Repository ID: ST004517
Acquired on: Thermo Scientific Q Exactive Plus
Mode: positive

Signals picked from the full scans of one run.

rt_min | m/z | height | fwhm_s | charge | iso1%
0.78 | 154.134 | 1.6e6 | 5 | - | -
0.78 | 278.098 | 1.5e6 | 3 | - | -
0.78 | 252.108 | 1.5e6 | 3 | - | -
0.78 | 189.087 | 1.2e6 | 7 | - | -
0.78 | 261.119 | 1.2e6 | 4 | - | -
0.78 | 113.587 | 1.1e6 | 4 | - | -
0.78 | 240.095 | 1.1e6 | 3 | - | -
0.78 | 192.123 | 1.1e6 | 6 | - | -
0.78 | 238.155 | 1.1e6 | 4 | - | -
0.78 | 360.224 | 1.0e6 | 3 | - | -
0.78 | 223.075 | 9.5e5 | 3 | - | -
0.78 | 337.171 | 8.2e5 | 3 | - | -
0.78 | 284.086 | 7.7e5 | 3 | - | -
0.78 | 309.129 | 6.9e5 | 3 | - | -
0.78 | 567.059 | 5.9e5 | 3 | - | -
0.78 | 476.160 | 5.2e5 | 3 | - | -
0.79 | 198.097 | 4.7e6 | 3 | - | -
0.79 | 246.108 | 3.8e6 | 3 | - | -
0.79 | 568.163 | 3.7e6 | 3 | 1 | 35
0.79 | 321.058 | 3.6e6 | 4 | - | -
0.79 | 288.069 | 3.4e6 | 2 | - | -
0.79 | 233.063 | 2.8e6 | 3 | - | -
0.79 | 113.000 | 2.8e6 | 4 | - | -
0.79 | 242.054 | 2.3e6 | 3 | - | -
0.79 | 148.097 | 2.2e6 | 5 | - | -
0.79 | 286.140 | 2.1e6 | 8 | - | -
0.79 | 180.087 | 1.9e6 | 3 | - | -
0.79 | 360.150 | 1.7e6 | 3 | - | -
0.79 | 259.140 | 1.7e6 | 3 | - | -
0.79 | 453.100 | 1.7e6 | 3 | - | -
0.79 | 140.069 | 1.4e6 | 3 | - | -
0.79 | 432.171 | 1.3e6 | 6 | - | -
0.79 | 111.055 | 1.2e6 | 3 | - | -
0.79 | 156.042 | 1.2e6 | 3 | - | -
0.79 | 270.118 | 1.1e6 | 3 | - | -
0.79 | 257.074 | 1.0e6 | 3 | - | -
0.79 | 303.202 | 9.7e5 | 3 | - | -
0.79 | 164.092 | 9.0e5 | 3 | - | -
0.79 | 551.084 | 9.0e5 | 3 | - | -
0.79 | 234.097 | 7.6e5 | 6 | - | -
0.79 | 282.119 | 5.5e5 | 4 | - | -
0.81 | 375.053 | 4.6e6 | 3 | - | -
0.81 | 391.027 | 4.5e6 | 3 | - | -
0.81 | 305.134 | 3.9e6 | 5 | - | -
0.81 | 202.071 | 3.3e6 | 5 | - | -
0.81 | 530.206 | 2.9e6 | 5 | - | -
0.81 | 85.029 | 2.7e6 | 5 | - | -
0.81 | 266.087 | 2.7e6 | 3 | - | -
0.81 | 275.087 | 2.5e6 | 3 | - | -
0.81 | 129.066 | 2.4e6 | 3 | - | -
0.81 | 127.039 | 2.4e6 | 7 | - | -
0.81 | 145.049 | 2.4e6 | 5 | - | -
0.81 | 437.126 | 2.1e6 | 3 | - | -
0.81 | 192.086 | 2.1e6 | 4 | - | -
0.81 | 319.125 | 1.8e6 | 3 | - | -
0.81 | 325.113 | 1.6e6 | 3 | - | -
0.81 | 136.589 | 1.6e6 | 4 | - | -
0.81 | 109.028 | 1.4e6 | 5 | - | -
0.81 | 212.076 | 1.0e6 | 3 | - | -
0.81 | 335.094 | 9.7e5 | 3 | - | -
0.81 | 546.201 | 7.1e5 | 3 | - | -
0.82 | 302.027 | 4.8e6 | 2 | - | -
0.82 | 527.158 | 3.5e6 | 3 | - | -
0.82 | 292.114 | 3.4e6 | 3 | - | -
0.82 | 97.028 | 3.2e6 | 6 | - | -
0.82 | 366.139 | 2.9e6 | 3 | - | -
0.82 | 269.113 | 2.4e6 | 3 | - | -
0.82 | 171.076 | 2.4e6 | 3 | - | -
0.82 | 543.132 | 2.3e6 | 3 | - | -
0.82 | 272.088 | 2.1e6 | 2 | - | -
0.82 | 531.202 | 1.8e6 | 3 | - | -
0.82 | 341.156 | 1.5e6 | 3 | - | -
0.82 | 349.135 | 1.4e6 | 6 | - | -
0.82 | 98.060 | 1.3e6 | 5 | - | -
0.82 | 115.039 | 8.2e5 | 7 | - | -
0.82 | 322.124 | 6.1e5 | 3 | - | -
0.82 | 99.044 | 5.5e5 | 11 | - | -
0.83 | 126.055 | 3.8e6 | 3 | - | -
0.83 | 176.055 | 3.6e6 | 6 | - | -
0.83 | 160.097 | 3.2e6 | 4 | - | -
0.83 | 228.050 | 3.1e6 | 3 | - | -
0.83 | 96.044 | 2.8e6 | 3 | - | -
0.83 | 139.058 | 2.8e6 | 3 | - | -
0.83 | 224.113 | 2.6e6 | 6 | - | -
0.83 | 264.071 | 2.2e6 | 3 | - | -
0.83 | 333.140 | 1.8e6 | 4 | - | -
0.83 | 300.129 | 1.5e6 | 6 | - | -
0.83 | 336.140 | 1.3e6 | 8 | - | -
0.83 | 350.119 | 1.2e6 | 3 | - | -
0.83 | 377.130 | 1.2e6 | 5 | - | -
0.84 | 95.060 | 4.5e6 | 3 | - | -
0.84 | 306.129 | 4.3e6 | 3 | - | -
0.84 | 320.109 | 3.8e6 | 3 | - | -
0.84 | 290.135 | 3.6e6 | 3 | - | -
0.84 | 274.187 | 3.6e6 | 2 | - | -
0.84 | 206.102 | 3.4e6 | 3 | - | -
0.84 | 280.139 | 3.1e6 | 3 | - | -
0.84 | 144.102 | 2.9e6 | 3 | - | -
0.84 | 174.118 | 2.9e6 | 2 | - | -
0.84 | 228.098 | 2.8e6 | 3 | - | -
0.84 | 262.140 | 2.6e6 | 3 | - | -
0.84 | 375.223 | 2.6e6 | 3 | - | -
0.84 | 226.081 | 2.5e6 | 6 | - | -
0.84 | 119.083 | 2.5e6 | 2 | - | -
0.84 | 334.124 | 2.3e6 | 2 | - | -
0.84 | 326.182 | 1.9e6 | 5 | - | -
0.84 | 305.145 | 1.9e6 | 3 | - | -
0.84 | 356.192 | 1.8e6 | 3 | - | -
0.84 | 194.048 | 1.8e6 | 3 | - | -
0.84 | 384.187 | 1.8e6 | 3 | - | -
0.84 | 256.082 | 1.8e6 | 3 | - | -
0.84 | 347.229 | 1.7e6 | 3 | - | -
0.84 | 370.171 | 1.6e6 | 3 | - | -
0.84 | 258.145 | 1.6e6 | 5 | - | -
0.84 | 252.144 | 1.3e6 | 6 | - | -
0.84 | 364.135 | 1.3e6 | 3 | - | -
0.84 | 216.098 | 1.3e6 | 5 | - | -
0.84 | 263.124 | 1.3e6 | 3 | - | -
0.84 | 224.128 | 1.3e6 | 3 | - | -
0.84 | 238.092 | 1.2e6 | 5 | - | -
0.84 | 400.181 | 9.6e5 | 3 | - | -
0.85 | 147.044 | 4.8e6 | 2 | - | -
0.85 | 195.123 | 4.4e6 | 3 | - | -
0.85 | 116.053 | 4.4e6 | 2 | - | -
0.85 | 159.113 | 4.4e6 | 4 | - | -
0.85 | 239.103 | 4.3e6 | 2 | - | -
0.85 | 334.161 | 4.2e6 | 2 | - | -
0.85 | 212.103 | 4.1e6 | 3 | - | -
0.85 | 159.149 | 4.0e6 | 2 | - | -
0.85 | 91.054 | 3.9e6 | 2 | - | -
0.85 | 188.115 | 3.9e6 | 3 | - | -
0.85 | 361.171 | 3.5e6 | 2 | - | -
0.85 | 110.060 | 3.5e6 | 3 | - | -
0.85 | 375.187 | 3.4e6 | 2 | - | -
0.85 | 348.176 | 3.0e6 | 2 | - | -
0.85 | 256.093 | 3.0e6 | 3 | - | -
0.85 | 129.102 | 3.0e6 | 3 | - | -
0.85 | 320.145 | 3.0e6 | 3 | - | -
0.85 | 112.039 | 2.9e6 | 5 | - | -
0.85 | 274.103 | 2.9e6 | 3 | - | -
0.85 | 306.166 | 2.8e6 | 2 | - | -
0.85 | 227.064 | 2.7e6 | 9 | - | -
0.85 | 284.099 | 2.6e6 | 4 | - | -
0.85 | 347.192 | 2.6e6 | 2 | - | -
0.85 | 317.182 | 2.6e6 | 2 | - | -
0.85 | 128.071 | 2.6e6 | 3 | - | -
0.85 | 162.076 | 2.6e6 | 6 | - | -
0.85 | 254.161 | 2.6e6 | 2 | - | -
0.85 | 256.129 | 2.5e6 | 2 | - | -
0.85 | 166.058 | 2.5e6 | 2 | - | -
0.85 | 263.106 | 2.4e6 | 5 | - | -
0.85 | 240.087 | 2.3e6 | 2 | - | -
0.85 | 207.080 | 2.2e6 | 3 | - | -
0.85 | 137.079 | 2.2e6 | 2 | - | -
0.85 | 216.626 | 2.2e6 | 3 | - | -
0.85 | 220.082 | 2.1e6 | 3 | - | -
0.85 | 95.049 | 2.1e6 | 2 | - | -
0.85 | 265.122 | 2.1e6 | 5 | - | -
0.85 | 288.119 | 2.1e6 | 3 | - | -
0.85 | 311.124 | 2.1e6 | 2 | - | -
0.85 | 187.623 | 2.1e6 | 3 | - | -
0.85 | 347.156 | 2.0e6 | 3 | - | -
0.85 | 218.102 | 2.0e6 | 3 | - | -
0.85 | 235.119 | 1.9e6 | 3 | - | -
0.85 | 289.150 | 1.9e6 | 7 | - | -
0.85 | 320.181 | 1.8e6 | 3 | - | -
0.85 | 301.151 | 1.7e6 | 3 | - | -
0.85 | 237.091 | 1.7e6 | 5 | - | -
0.85 | 231.134 | 1.7e6 | 2 | - | -
0.85 | 283.129 | 1.6e6 | 2 | - | -
0.85 | 374.239 | 1.6e6 | 5 | - | -
0.85 | 208.064 | 1.6e6 | 3 | - | -
0.85 | 405.198 | 1.5e6 | 2 | - | -
0.85 | 121.065 | 1.5e6 | 3 | - | -
0.85 | 329.181 | 1.4e6 | 2 | - | -
0.85 | 158.081 | 1.4e6 | 5 | - | -
0.85 | 332.181 | 1.3e6 | 7 | - | -
0.85 | 134.035 | 1.3e6 | 4 | - | -
0.85 | 404.176 | 1.3e6 | 3 | - | -
0.85 | 506.248 | 1.2e6 | 2 | - | -
0.85 | 342.140 | 1.2e6 | 2 | - | -
0.85 | 216.087 | 1.2e6 | 3 | - | -
0.85 | 253.118 | 1.2e6 | 3 | - | -
0.85 | 359.156 | 1.1e6 | 3 | - | -
0.85 | 297.108 | 1.1e6 | 2 | - | -
0.85 | 289.139 | 1.1e6 | 3 | - | -
0.85 | 462.219 | 1.0e6 | 2 | - | -
0.85 | 408.197 | 9.9e5 | 2 | - | -
0.85 | 272.160 | 9.0e5 | 6 | - | -
0.85 | 265.091 | 8.2e5 | 8 | - | -
0.86 | 184.060 | 2.2e6 | 4 | - | -
0.86 | 294.155 | 1.8e6 | 4 | - | -
0.86 | 318.202 | 1.6e6 | 4 | - | -
0.86 | 190.071 | 9.5e5 | 12 | - | -
0.89 | 243.038 | 2.7e6 | 9 | 1 | 10
0.89 | 262.051 | 6.1e5 | 5 | - | -
0.90 | 261.037 | 1.3e6 | 11 | - | -
0.90 | 316.186 | 1.2e6 | 6 | - | -
0.90 | 189.052 | 9.5e5 | 5 | - | -
0.90 | 281.113 | 8.1e5 | 5 | - | -
